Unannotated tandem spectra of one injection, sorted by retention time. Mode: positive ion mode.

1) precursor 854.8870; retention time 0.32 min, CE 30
(73.9637,35%)  (104.9929,58%)  (186.9949,58%)  (244.9537,100%)
(268.9997,69%)  (326.8722,53%)  (457.9637,35%)

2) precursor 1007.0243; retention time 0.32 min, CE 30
(92.1039,36%)  (143.0928,30%)  (186.9957,55%)  (268.9984,100%)
(335.7845,28%)

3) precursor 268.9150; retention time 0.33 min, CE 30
(104.9928,100%)  (186.9122,5%)  (186.9955,6%)

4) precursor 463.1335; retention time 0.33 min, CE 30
(92.1040,3%)  (131.0083,2%)  (288.8600,2%)  (306.8704,2%)
(381.1310,100%)  (403.1123,3%)

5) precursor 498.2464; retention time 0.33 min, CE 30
(92.1032,5%)  (140.0681,4%)  (140.1047,7%)  (381.1309,100%)

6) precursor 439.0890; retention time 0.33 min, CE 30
(80.9486,3%)  (304.8338,3%)  (381.1307,100%)

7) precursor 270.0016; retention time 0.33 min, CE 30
(104.9928,100%)  (105.9962,51%)  (186.9122,2%)  (186.9960,3%)
(187.9987,5%)

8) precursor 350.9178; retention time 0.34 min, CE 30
(104.9928,100%)  (128.9539,4%)  (186.9120,37%)  (186.9955,44%)
(204.9227,8%)  (268.9150,11%)

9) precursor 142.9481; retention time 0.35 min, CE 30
(82.9456,11%)  (102.1283,3%)  (124.9378,100%)  (128.0622,4%)
(142.9482,60%)

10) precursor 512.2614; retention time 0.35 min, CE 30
(92.1041,13%)  (154.1203,6%)  (243.7403,4%)  (381.1310,100%)

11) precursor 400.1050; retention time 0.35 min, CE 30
(54.0739,12%)  (56.0305,10%)  (73.0163,12%)  (248.1162,12%)
(400.1080,100%)

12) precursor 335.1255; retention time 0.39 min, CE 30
(101.9845,79%)  (123.0558,100%)  (194.0219,82%)  (202.9809,97%)
(244.8206,99%)  (272.2933,86%)  (275.0510,79%)

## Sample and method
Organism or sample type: Homo sapiens
Mass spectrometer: Thermo Q Exactive Orbitrap
Extract: methanol
Material: melanoma cells
Method: positive ion mode, C18 reversed phase
Strain: A375
Sample: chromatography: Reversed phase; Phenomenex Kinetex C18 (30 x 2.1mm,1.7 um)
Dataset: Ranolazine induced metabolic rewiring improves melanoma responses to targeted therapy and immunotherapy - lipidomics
